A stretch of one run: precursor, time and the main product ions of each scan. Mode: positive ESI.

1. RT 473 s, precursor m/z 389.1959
strong (>30%): 389.195
medium (5-30%): 371.186 343.192 325.180 353.175 297.185 371.147 343.153 329.176 157.101 251.144 307.169 311.163 173.097 171.117 283.132 329.138 107.086

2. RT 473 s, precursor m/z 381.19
strong (>30%): 345.170 363.182 243.138 201.092 257.154 285.148 303.159 299.164 157.101 331.155 317.175 171.117 271.170 173.133 119.086 349.126 145.101 199.112

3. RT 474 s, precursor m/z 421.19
strong (>30%): 421.187
medium (5-30%): 403.214 403.173 357.207 343.155 107.086 255.138 145.102 325.143 385.163 269.154 385.203 283.169 357.170 297.148 171.117 109.065 325.181

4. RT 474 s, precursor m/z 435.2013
strong (>30%): 399.180 371.187 403.175 417.192 357.170 107.086 161.096 389.198 325.181 171.117 173.097 403.132 385.165 123.081 109.065 297.148 375.181 95.086

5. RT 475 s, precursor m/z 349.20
strong (>30%): 349.201 331.154 331.191 285.185 243.138 303.159 229.122 285.148 313.180 289.144 303.195 257.153 271.133 145.101 257.118 81.070 173.097 225.128

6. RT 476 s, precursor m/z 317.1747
strong (>30%): 317.175 299.164
medium (5-30%): 271.170 257.154 253.158 225.128 271.134 211.112 299.127 257.117 243.138 197.133 119.086 211.148 213.128 239.107 169.101 139.076

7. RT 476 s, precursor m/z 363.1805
strong (>30%): 363.180 345.170 299.164 317.175 327.159 257.155 285.148
medium (5-30%): 271.169 171.117 119.086 229.123 159.117 239.143 161.096 95.086 281.154 267.138 183.117

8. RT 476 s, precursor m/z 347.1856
strong (>30%): 347.186 329.175
medium (5-30%): 301.180 311.164 283.169 287.164 269.153 227.109 107.085 157.102 241.159 171.117 227.143 241.122 119.086 213.128 183.117 159.117

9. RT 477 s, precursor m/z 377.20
strong (>30%): 377.197 359.187 331.191 313.180 341.176 299.164 359.147 271.170 317.175
medium (5-30%): 331.154 171.117 157.102 271.134 285.184 253.159 299.128 257.154 95.086

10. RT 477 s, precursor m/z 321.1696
strong (>30%): 321.170 303.159 257.154 275.164 261.149 243.138 215.143 285.148
medium (5-30%): 173.096 229.158 187.112 159.117 145.102 175.112 133.101 229.122 95.086 173.132

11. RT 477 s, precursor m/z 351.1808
strong (>30%): 333.170 351.182 287.164 273.149 315.159 235.133 227.144 305.175 255.139 231.138 245.154 259.171 159.117 145.101 171.117 319.155 291.160 175.112

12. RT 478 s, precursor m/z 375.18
strong (>30%): 375.179
medium (5-30%): 357.170 329.175 297.149 311.164 343.157 357.207 283.169 339.160 157.101 269.153 107.086 131.085 339.197 311.201 243.138 183.117 209.133

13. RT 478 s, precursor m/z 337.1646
strong (>30%): 337.164 319.154 273.149 319.191 133.101 291.159 259.133 305.138 119.086 203.108 171.117 121.101
medium (5-30%): 277.143 189.128 231.139 301.144 235.133 217.123

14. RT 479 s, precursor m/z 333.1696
strong (>30%): 333.169 287.165 315.159 269.154
medium (5-30%): 273.149 227.144 315.196 157.102 185.133 171.117 241.159 245.154 255.138 159.117 199.112 119.086 107.086 231.139

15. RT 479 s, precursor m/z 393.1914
strong (>30%): 393.191 375.181 315.159 329.176
medium (5-30%): 269.153 343.154 347.186 361.166 171.117 255.138 357.170 95.086 301.143 297.148 93.070 241.123 287.164 123.081

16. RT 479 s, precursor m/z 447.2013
strong (>30%): 429.190 119.086 183.117 143.086 401.195 159.117 157.102 415.180 383.225 131.085 107.086 145.101 355.191 95.050 337.180 133.102 411.177 195.118

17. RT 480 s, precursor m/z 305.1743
strong (>30%): 305.175 287.164 259.170
medium (5-30%): 245.154 227.143 159.117 269.153 231.138 157.101 203.107 185.133 171.117 217.123 241.159 199.148 145.101 245.117 287.128

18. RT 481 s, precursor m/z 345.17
strong (>30%): 345.169
medium (5-30%): 327.160 299.164 285.149 239.145 281.153 327.196 225.128 197.133 211.149 267.138 309.149 211.112 253.159 171.117 225.165 183.117 283.168

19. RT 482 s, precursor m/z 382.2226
strong (>30%): 347.186 365.197
medium (5-30%): 301.179 291.195 319.190 273.185 147.117 283.169 195.138 255.175 125.060 217.123 329.173 139.076 245.117 347.151
weak (<5%): 161.133 221.117

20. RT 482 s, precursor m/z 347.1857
strong (>30%): 347.185 329.175
medium (5-30%): 301.179 283.169 311.164 119.086 287.165 269.153 157.102 241.123 255.174 171.117 273.186 107.086 217.122 133.101 315.159 329.139

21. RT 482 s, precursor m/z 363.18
strong (>30%): 363.180 345.171 317.175 299.164 271.169 285.149
medium (5-30%): 327.159 257.155 121.101 239.144 145.101 267.137 171.117 225.128 271.134 157.101 243.139 303.160

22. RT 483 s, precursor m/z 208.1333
strong (>30%): 208.134
medium (5-30%): 84.960 143.997 102.970 120.981
weak (<5%): 125.986 165.079 162.008 138.992 124.076 167.013 180.139

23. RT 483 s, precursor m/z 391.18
strong (>30%): 149.024
medium (5-30%): 167.034 373.204 355.191 327.196 373.160 345.170 313.144 309.185 313.180 327.159 119.086 359.148 285.149 173.096
weak (<5%): 239.143 299.165 107.086

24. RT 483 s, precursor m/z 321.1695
strong (>30%): 321.169 303.159 257.154 275.164
medium (5-30%): 285.148 243.139 303.196 173.133 261.147 171.117 145.102 119.086 229.159 215.107 173.097 201.128 121.101 159.117

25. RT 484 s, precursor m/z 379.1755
strong (>30%): 379.176
medium (5-30%): 333.170 361.165 361.204 343.157 301.143 255.139 283.133 343.191 157.102 315.159 199.112 231.139 347.148 273.149 159.118 319.154 259.133

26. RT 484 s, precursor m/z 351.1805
strong (>30%): 351.180 333.170 287.164 273.148 305.174 315.159 227.144 231.138 245.154
medium (5-30%): 199.112 217.123 159.117 319.154 259.169 301.144 255.138 269.153 119.086

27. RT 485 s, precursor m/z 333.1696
strong (>30%): 333.169 315.159 287.164 269.154
medium (5-30%): 315.196 171.117 227.143 273.149 241.123 297.148 185.096 185.133 255.138 107.086 159.117 145.101 213.128 95.085

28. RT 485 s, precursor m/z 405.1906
strong (>30%): 405.194
medium (5-30%): 373.165 369.208 387.179 387.220 341.176 281.154 359.187 313.180 327.159 145.102 107.086 239.144 323.163 119.086 369.169 109.065 299.163

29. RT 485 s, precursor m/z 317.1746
strong (>30%): 317.175 299.164 271.169
medium (5-30%): 197.133 157.101 159.117 211.112 253.160 257.154 145.101 131.086 171.117 105.070 229.159 271.133 195.117 215.144 119.086

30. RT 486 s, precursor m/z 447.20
strong (>30%): 447.206
medium (5-30%): 429.188 429.232 415.175 119.086 411.217 133.102 107.086 121.102 171.117 145.101 123.081 369.169 95.049 383.225 151.075 159.117 239.144

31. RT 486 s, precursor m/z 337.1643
strong (>30%): 337.164 153.055 319.154 83.049 237.113 291.159 231.138 259.133 273.148 219.102
medium (5-30%): 319.190 193.122 277.143 217.123 245.154 119.086 273.185 301.142

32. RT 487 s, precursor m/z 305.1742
strong (>30%): 305.174 287.164 259.168 245.154
medium (5-30%): 269.154 159.117 157.102 119.085 203.107 259.134 185.133 241.158 199.112 227.143 199.149 145.102 217.123 185.096

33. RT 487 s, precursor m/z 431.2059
strong (>30%): 413.195 385.202 107.086 119.086 413.238 109.065 367.228 339.196 353.175 367.189 95.049 399.184 229.122 265.123 187.112 325.181 163.076 323.200

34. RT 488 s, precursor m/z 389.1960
strong (>30%): 389.197 371.187
medium (5-30%): 343.192 325.181 297.186 283.170 269.155 223.150 119.086 237.128 107.086 279.175 357.170 329.176 173.097 159.118 133.102 145.102

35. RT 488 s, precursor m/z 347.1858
strong (>30%): 347.186 329.175 301.180 283.169
medium (5-30%): 311.164 269.155 241.158 227.144 287.164 107.086 197.133 199.112 255.174 157.102 171.117 185.133 119.086 159.117

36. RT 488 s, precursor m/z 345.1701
strong (>30%): 345.169
medium (5-30%): 327.159 299.164 253.159 327.196 285.149 281.153 267.139 225.128 169.102 119.085 239.144 157.102 145.102 197.096 81.070 239.108
weak (<5%): 187.112

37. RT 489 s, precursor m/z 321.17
strong (>30%): 321.170 303.159 257.154 275.165 243.138 285.148 261.149 261.185
medium (5-30%): 173.133 119.086 229.124 107.086 215.143 201.129 215.108 303.196 133.101 157.101

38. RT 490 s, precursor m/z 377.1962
strong (>30%): 377.197 359.186 299.164 313.180 271.169
medium (5-30%): 317.176 331.191 341.175 171.117 201.091 281.154 327.158 285.149 313.143 107.086 299.127 359.147 133.102

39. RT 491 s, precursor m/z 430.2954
strong (>30%): 430.296 96.081 112.076
medium (5-30%): 109.065 95.049 93.070 121.065 107.086 109.101 119.086 126.092 81.034 121.101 124.076 95.086 412.286 145.101 105.070

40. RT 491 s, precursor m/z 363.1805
strong (>30%): 363.179 317.175 299.164 345.170
medium (5-30%): 271.170 285.148 239.143 157.102 327.159 345.207 243.137 331.153 197.133 159.117 281.154 171.117 109.065 213.128

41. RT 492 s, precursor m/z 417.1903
strong (>30%): 417.192
medium (5-30%): 385.166 399.181 353.213 399.220 145.102 255.139 185.097 157.102 173.133 371.224 107.086 371.185 381.212
weak (<5%): 119.086 237.128 131.086 159.081

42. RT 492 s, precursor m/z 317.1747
strong (>30%): 317.175 271.170 299.164
medium (5-30%): 257.155 253.159 299.128 211.149 183.117 171.117 225.164 239.144 197.133 197.097 133.102 169.102 173.097 161.097 211.112

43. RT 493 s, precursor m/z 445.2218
strong (>30%): 427.213 409.201 107.086 381.207 121.101 95.086 413.154 173.096 413.201 171.117 147.081 187.112 119.086 109.065 145.101 175.112 135.081 363.195

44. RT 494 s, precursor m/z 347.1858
strong (>30%): 347.185 329.175 301.180 283.169
medium (5-30%): 311.164 287.165 227.108 269.154 241.122 255.175 107.086 157.101 183.117 145.101 227.143 171.117 213.127 255.139

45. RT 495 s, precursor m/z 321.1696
strong (>30%): 321.169 303.159 257.154 275.164 261.147 243.138
medium (5-30%): 173.133 159.117 215.142 285.149 303.195 229.158 133.101 175.112 119.086 201.128 145.101 215.108

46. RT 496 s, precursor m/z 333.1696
strong (>30%): 333.169 315.159
medium (5-30%): 287.165 269.154 315.196 157.102 245.154 273.148 227.143 287.201 171.117 145.101 185.133 93.070 255.139 297.148 107.086 183.117

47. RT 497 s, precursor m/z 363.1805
strong (>30%): 363.180 345.170
medium (5-30%): 299.164 285.149 317.175 243.138 345.208 197.133 257.154 239.143 271.169 331.154 119.086 107.086 171.117 145.101 161.097 211.149

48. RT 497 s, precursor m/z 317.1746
strong (>30%): 317.175 271.170 299.164
medium (5-30%): 257.154 197.133 171.117 145.101 183.117 211.148 253.159 215.107 159.117 211.113 157.101 229.123 133.102 225.128 225.165

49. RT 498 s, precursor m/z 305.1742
strong (>30%): 305.174 287.164 259.169
medium (5-30%): 245.153 199.149 157.102 241.159 171.117 159.118 245.118 145.102 203.106 217.123 199.112 185.133 119.086 269.154 187.112

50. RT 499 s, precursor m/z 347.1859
strong (>30%): 347.186 329.175 283.169 301.180
medium (5-30%): 287.164 311.163 269.155 241.123 241.159 133.101 171.117 255.138 213.128 273.148 259.170 287.128 173.097 119.086

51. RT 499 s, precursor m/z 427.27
strong (>30%): 427.266
weak (<5%): 107.085 173.096 171.117 229.123 109.101 121.101 163.075 149.096 133.101 131.086 197.133 201.090 215.107 211.112 105.070 135.081 213.090

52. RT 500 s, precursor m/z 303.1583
strong (>30%): 303.158 285.148 257.154
medium (5-30%): 197.133 243.137 285.184 157.102 119.086 225.128 239.143 173.096 171.117 145.102 133.101 215.107 159.117 199.112 187.112

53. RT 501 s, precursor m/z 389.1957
strong (>30%): 389.195 371.186
medium (5-30%): 343.191 283.169 297.184 353.175 325.180 357.170 173.096 269.153 255.138 329.174 119.086 145.101 311.165 371.224 209.134 371.145

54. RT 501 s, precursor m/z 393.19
strong (>30%): 393.195 361.166 255.137 81.070
medium (5-30%): 329.175 213.128 269.154 375.181 315.158 133.102 161.097 95.086 301.144 283.133 173.097 357.170 287.165 297.148

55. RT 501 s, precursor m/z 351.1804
strong (>30%): 287.201 333.170 287.165 315.195 273.148 305.175 315.159 319.152 185.133 231.139 121.101 213.128 245.154 351.179 107.086 255.139 333.205 217.123

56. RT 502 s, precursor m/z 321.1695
strong (>30%): 321.169 303.159 257.154 275.164 243.139
medium (5-30%): 159.117 187.112 261.149 215.143 173.096 119.086 303.196 229.159 107.086 289.143 171.117 285.185 145.102

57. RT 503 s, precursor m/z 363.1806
strong (>30%): 363.180 345.171 299.164 285.149 345.207
medium (5-30%): 243.138 257.155 303.159 317.176 271.170 331.154 327.159 211.149 157.101 133.102 215.108 95.086 159.117

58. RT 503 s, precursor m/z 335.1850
strong (>30%): 335.185 317.174 289.179 271.169 299.164 215.107 229.123 173.133 257.155
medium (5-30%): 275.127 121.101 187.112 107.086 201.127 275.164 157.102 145.101 229.159

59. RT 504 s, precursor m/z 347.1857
strong (>30%): 347.186 329.175 301.180 283.169
medium (5-30%): 269.154 255.176 241.159 311.165 287.164 107.086 241.123 301.145 133.102 171.117 227.107 203.107 125.096 157.102

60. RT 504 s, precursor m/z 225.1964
strong (>30%): 225.196 100.112
medium (5-30%): 143.118 83.086

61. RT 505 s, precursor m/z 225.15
strong (>30%): 100.112 225.150
medium (5-30%): 143.118 83.086

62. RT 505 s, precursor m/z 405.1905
strong (>30%): 405.194
medium (5-30%): 369.169 341.211 387.217 387.180 281.154 171.117 369.208 373.164 119.086 157.101 327.159 107.086 159.117 359.185 285.149 299.164 345.171

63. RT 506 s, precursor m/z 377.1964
strong (>30%): 377.196 359.186 341.175 299.164 345.171 313.179
medium (5-30%): 271.169 107.086 133.101 257.153 271.134 331.190 121.101 119.086 317.174 295.170 225.128 185.133

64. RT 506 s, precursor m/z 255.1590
strong (>30%): 195.138
medium (5-30%): 109.101 151.148 139.076 149.133 255.159 167.143 137.096 191.143
weak (<5%): 95.086 135.081 125.096 193.159 111.081 175.148 107.086

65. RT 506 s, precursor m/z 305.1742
strong (>30%): 305.174 287.164 259.169
medium (5-30%): 227.143 241.158 245.154 199.149 185.096 159.117 171.117 119.086 185.133 245.117 175.112 269.154 287.128 203.107 157.101

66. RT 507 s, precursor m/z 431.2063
strong (>30%): 413.195 399.182 119.086 107.086 145.102 367.189 159.117 95.086 367.229 195.118 413.240 135.081 147.116 237.128 105.070 95.049 395.184 339.160

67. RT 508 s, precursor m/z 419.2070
strong (>30%): 401.196 145.102 107.086 121.102 341.175 383.182 213.127 401.240 187.112 133.101 105.070 157.101 159.117 131.086 327.159 373.202 359.186 387.182

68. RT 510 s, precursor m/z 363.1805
strong (>30%): 363.179 345.170 317.175 285.148 299.164
medium (5-30%): 327.159 257.154 243.138 331.154 229.122 157.102 215.107 327.196 225.128 303.159 345.207 183.117 187.112

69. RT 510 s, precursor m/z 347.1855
strong (>30%): 347.186 329.175 283.169 301.180 311.164
medium (5-30%): 171.117 269.153 157.102 241.123 145.102 197.133 119.086 329.138 255.139 227.108 287.164 241.159 227.144

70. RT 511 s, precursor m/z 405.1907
strong (>30%): 405.190
medium (5-30%): 359.186 387.180 95.086 387.219 373.164 93.070 81.070 185.097 341.211 369.168 369.207 267.138 147.080 171.117 119.086 345.171 159.117

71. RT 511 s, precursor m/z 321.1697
strong (>30%): 321.170 303.159 285.148 257.153 275.165 243.139 303.196 173.097
medium (5-30%): 215.107 201.127 171.117 107.086 215.143 187.112 157.102 95.086 159.117 229.160

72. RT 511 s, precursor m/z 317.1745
strong (>30%): 317.174 299.164 271.169
medium (5-30%): 257.154 253.160 197.132 299.200 119.085 211.149 173.096 299.128 239.143 211.112 171.117 215.107 157.101 225.165 243.138

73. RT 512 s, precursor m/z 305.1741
strong (>30%): 305.175 287.164 259.169 245.154 157.101
medium (5-30%): 171.118 159.117 241.160 199.149 259.134 121.101 203.143 213.164 227.143 245.117 173.133 199.112 217.123

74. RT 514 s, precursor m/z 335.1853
strong (>30%): 335.185 317.175 271.169 257.154 289.175 243.139 173.133 275.164 317.138 107.086 173.096 145.101 187.112 215.107 229.123
medium (5-30%): 157.102 299.164 159.117

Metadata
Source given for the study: environmental samples
Instrument: Q Exactive
Method: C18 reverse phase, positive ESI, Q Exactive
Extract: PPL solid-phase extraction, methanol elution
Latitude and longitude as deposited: 34.85 N, 121.43 W
Material: seawater dissolved organic matter
Project: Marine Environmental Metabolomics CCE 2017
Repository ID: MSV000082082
